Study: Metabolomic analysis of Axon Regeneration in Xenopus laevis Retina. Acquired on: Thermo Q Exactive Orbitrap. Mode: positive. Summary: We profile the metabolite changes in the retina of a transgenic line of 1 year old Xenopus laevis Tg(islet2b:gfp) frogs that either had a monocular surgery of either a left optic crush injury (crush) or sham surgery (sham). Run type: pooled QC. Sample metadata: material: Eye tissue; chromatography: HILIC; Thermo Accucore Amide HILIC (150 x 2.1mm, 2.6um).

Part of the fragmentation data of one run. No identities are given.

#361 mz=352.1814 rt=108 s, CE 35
    ProductMz Abundance [%]
---------------------------
       61.960             2
       62.045             2
       74.097           100
       91.862             4
       91.864             3
      112.119             2
      196.225             2
      219.057            12
      279.093            67
      280.097             2
      324.347             2

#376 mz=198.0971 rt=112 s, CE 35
    ProductMz Abundance [%]
---------------------------
       60.937             2
       91.864             9
       94.082             3
       98.065             3
      110.063             3
      140.073            25
      165.952             3
      182.071            11
      198.097           100

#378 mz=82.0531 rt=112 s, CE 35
    ProductMz Abundance [%]
---------------------------
       53.998            59
       54.939            39
       55.038            60
       67.030            47
       82.053           100

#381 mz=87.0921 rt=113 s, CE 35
    ProductMz Abundance [%]
---------------------------
       56.050             5
       57.054             7
       59.925             3
       61.009             3
       66.891             3
       70.066             6
       71.074            25
       72.071            13
       72.077           100

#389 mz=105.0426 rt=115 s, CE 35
    ProductMz Abundance [%]
---------------------------
       60.081            71
       61.085           100
       64.016            52
       91.863            10

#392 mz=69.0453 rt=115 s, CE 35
    ProductMz Abundance [%]
---------------------------
       52.033             1
       62.014             1
       62.016             1
       69.045           100

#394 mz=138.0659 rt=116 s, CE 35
    ProductMz Abundance [%]
---------------------------
       91.113            57
       91.862           100
      110.038            33
      138.067            32

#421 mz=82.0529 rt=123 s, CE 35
    ProductMz Abundance [%]
---------------------------
       53.083            21
       53.998            50
       54.035            44
       55.002            42
       55.038            72
       56.993            24
       58.928            27
       61.982            25
       62.054            30
       76.001            25
       82.053           100

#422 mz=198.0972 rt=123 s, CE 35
    ProductMz Abundance [%]
---------------------------
       55.028             2
       61.090             2
       62.093             2
       91.864             6
       93.966             2
      112.078             4
      124.095             2
      140.073            25
      151.958             2
      154.062             2
      182.071             6
      183.079             5
      198.097           100

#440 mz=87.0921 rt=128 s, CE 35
    ProductMz Abundance [%]
---------------------------
       55.006            13
       71.074            19
       72.077           100

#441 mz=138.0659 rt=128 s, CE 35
    ProductMz Abundance [%]
---------------------------
       54.947            67
       62.032            79
       62.046            88
       91.114           100
       93.944            87
       96.063            68

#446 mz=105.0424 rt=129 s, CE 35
    ProductMz Abundance [%]
---------------------------
       60.026            14
       60.081            81
       61.078            16
       61.085           100
       64.016            52
       64.071            13
       91.861            25
       91.864            36

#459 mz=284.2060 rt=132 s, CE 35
    ProductMz Abundance [%]
---------------------------
       57.071            18
       60.081           100
       71.086            13
       85.102             6

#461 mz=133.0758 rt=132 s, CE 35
    ProductMz Abundance [%]
---------------------------
       73.029             1
       91.861             2
       91.864             3
       94.089             1
       94.116             1
      133.076           100

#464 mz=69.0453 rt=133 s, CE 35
    ProductMz Abundance [%]
---------------------------
       69.045           100

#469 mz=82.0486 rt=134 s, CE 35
    ProductMz Abundance [%]
---------------------------
       53.998            41
       54.035            72
       55.002            81
       55.038            77
       67.042            40
       70.928            25
       82.049           100

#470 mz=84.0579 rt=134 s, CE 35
    ProductMz Abundance [%]
---------------------------
       52.794            74
       59.284            80
       65.822            94
       67.799            74
       70.551            83
       78.281            93
       84.058           100

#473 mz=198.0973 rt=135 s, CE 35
    ProductMz Abundance [%]
---------------------------
       67.990             2
      112.078             3
      124.095             2
      130.969             2
      140.073            20
      164.093             2
      165.068             2
      182.070             6
      183.078             3
      196.249             2
      198.097           100

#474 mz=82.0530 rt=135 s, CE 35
    ProductMz Abundance [%]
---------------------------
       53.998           100
       54.035            37
       55.002            50
       55.038            97
       69.063            31
       82.053            85

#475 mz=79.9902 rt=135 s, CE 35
    ProductMz Abundance [%]
---------------------------
       50.730            44
       52.952            53
       53.003           100
       53.148            45
       54.594            44
       54.959            49
       55.194            48
       57.282            49
       61.325            53
       61.343            50
       62.115            52
       62.266            55
       70.614            53
       72.713            46
       78.182            48

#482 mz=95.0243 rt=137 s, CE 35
    ProductMz Abundance [%]
---------------------------
       53.998             6
       54.035           100
       67.030             1

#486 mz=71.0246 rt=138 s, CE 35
    ProductMz Abundance [%]
---------------------------
       50.720            27
       52.251            29
       56.050           100
       61.932            27
       64.038            39
       64.068            30
       66.928            32
       66.934            37

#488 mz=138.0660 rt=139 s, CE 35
    ProductMz Abundance [%]
---------------------------
       56.014            48
       81.035            58
       91.114           100
       91.861            59
       91.863           100
       97.076            80

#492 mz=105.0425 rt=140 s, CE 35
    ProductMz Abundance [%]
---------------------------
       60.081            44
       61.085           100
       64.016            59
       91.863            70
       93.948            38

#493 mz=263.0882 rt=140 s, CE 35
    ProductMz Abundance [%]
---------------------------
       53.045             1
       60.922             1
       80.995             1
       91.861             1
       91.864             2
      110.988             1
      153.892             1
      154.078             7
      158.890             1
      185.042             3
      186.050            12
      206.007             1
      235.786             1
      247.931             1
      263.088           100

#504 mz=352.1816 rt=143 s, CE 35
    ProductMz Abundance [%]
---------------------------
       74.097           100
      201.046             2
      219.056            12
      279.093            80

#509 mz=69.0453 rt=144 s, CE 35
    ProductMz Abundance [%]
---------------------------
       69.045           100

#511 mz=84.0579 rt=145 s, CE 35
    ProductMz Abundance [%]
---------------------------
       62.020           100
       63.994            93

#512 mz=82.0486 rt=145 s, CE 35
    ProductMz Abundance [%]
---------------------------
       53.998            52
       54.035            47
       54.952            25
       55.002            48
       55.038           100
       62.037            26
       62.946            26
       67.042            41
       82.049            95

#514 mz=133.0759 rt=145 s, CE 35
    ProductMz Abundance [%]
---------------------------
       54.955             1
       62.039             1
       62.049             1
       62.061             1
       72.082             1
       74.032             1
      114.033             1
      133.076           100

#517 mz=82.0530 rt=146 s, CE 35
    ProductMz Abundance [%]
---------------------------
       53.998            41
       54.035            38
       55.002            46
       55.038           100
       65.082            15
       67.042            29
       82.053            56

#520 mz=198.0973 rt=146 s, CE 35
    ProductMz Abundance [%]
---------------------------
       54.985             2
       77.050             2
       81.035             2
       81.038             2
       81.043             2
       93.987             2
      106.990             2
      130.074             2
      140.073            19
      144.860             2
      170.086             2
      182.071             3
      198.097           100

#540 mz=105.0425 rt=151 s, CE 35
    ProductMz Abundance [%]
---------------------------
       59.069            17
       60.081            80
       61.085           100
       64.016            61
       64.019            48
       69.075            15

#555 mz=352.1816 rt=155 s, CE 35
    ProductMz Abundance [%]
---------------------------
       74.097           100
      201.046             4
      219.057            17
      279.093            74

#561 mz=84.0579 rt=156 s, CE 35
    ProductMz Abundance [%]
---------------------------
       54.900            64
       59.050           100
       74.068            72
       81.065            80

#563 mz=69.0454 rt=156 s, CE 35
    ProductMz Abundance [%]
---------------------------
       69.045           100

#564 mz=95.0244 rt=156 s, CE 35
    ProductMz Abundance [%]
---------------------------
       53.998            11
       54.035           100
       67.030             2

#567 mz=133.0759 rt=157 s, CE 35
    ProductMz Abundance [%]
---------------------------
       62.023             1
       62.033             1
       73.029             1
       81.061             1
       91.862             3
       94.092             2
      111.839             1
      126.965             1
      133.076           100

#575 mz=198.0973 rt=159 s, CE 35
    ProductMz Abundance [%]
---------------------------
       62.021             2
       62.023             2
       62.035             2
       70.918             2
       74.097             3
       91.861             4
       91.864             4
       93.969             2
       93.984             2
      128.113             2
      140.073            21
      182.071             3
      183.078             5
      196.226             2
      198.097           100

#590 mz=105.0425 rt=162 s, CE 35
    ProductMz Abundance [%]
---------------------------
       61.085            64
       64.016            94
       64.019           100
       72.982            35
       77.889            38
      102.044            37
      105.045            49

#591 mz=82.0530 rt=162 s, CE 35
    ProductMz Abundance [%]
---------------------------
       53.998            74
       54.035            56
       54.954            14
       55.002            37
       55.038            72
       59.050            13
       64.991            11
       65.039            16
       67.030            16
       67.042            52
       71.034            12
       80.050            28
       82.053           100

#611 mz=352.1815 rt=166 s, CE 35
    ProductMz Abundance [%]
---------------------------
       74.097           100
       91.862             1
      201.046             3
      219.057            11
      279.093            73
      280.300             1

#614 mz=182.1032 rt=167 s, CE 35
    ProductMz Abundance [%]
---------------------------
      100.112             1
      137.046           100
      141.113             1

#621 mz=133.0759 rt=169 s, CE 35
    ProductMz Abundance [%]
---------------------------
       54.965             1
       65.982             1
       74.032             1
       76.028             1
       91.863             3
      110.053             1
      129.150             1
      131.019             1
      133.076           100

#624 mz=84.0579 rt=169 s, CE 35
    ProductMz Abundance [%]
---------------------------
       59.050            62
       62.030            74
       64.022            62
       84.058           100

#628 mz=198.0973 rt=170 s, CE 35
    ProductMz Abundance [%]
---------------------------
       55.055             3
       76.937             2
      101.068             3
      112.078             4
      132.881             3
      140.073            26
      150.047             3
      157.135             3
      157.142             6
      158.918             3
      182.071             3
      198.097           100

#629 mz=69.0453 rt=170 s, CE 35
    ProductMz Abundance [%]
---------------------------
       69.045           100

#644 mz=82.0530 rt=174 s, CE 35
    ProductMz Abundance [%]
---------------------------
       53.974             9
       53.998            50
       54.035            50
       54.951            11
       55.002            43
       55.038            67
       55.055            12
       56.025            10
       65.039            28
       67.030            14
       67.042           100
       71.010            10
       80.050            44
       82.053            91

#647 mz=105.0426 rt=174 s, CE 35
    ProductMz Abundance [%]
---------------------------
       51.901            15
       54.950            19
       60.081            73
       61.085           100
       64.016            79
       64.019            46
       91.862            21
      105.045            21

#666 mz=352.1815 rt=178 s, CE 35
    ProductMz Abundance [%]
---------------------------
       74.097           100
      201.046             1
      219.056             7
      279.093            86
      316.275             1

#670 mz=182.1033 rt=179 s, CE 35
    ProductMz Abundance [%]
---------------------------
       83.086             2
      100.112             2
      137.046           100
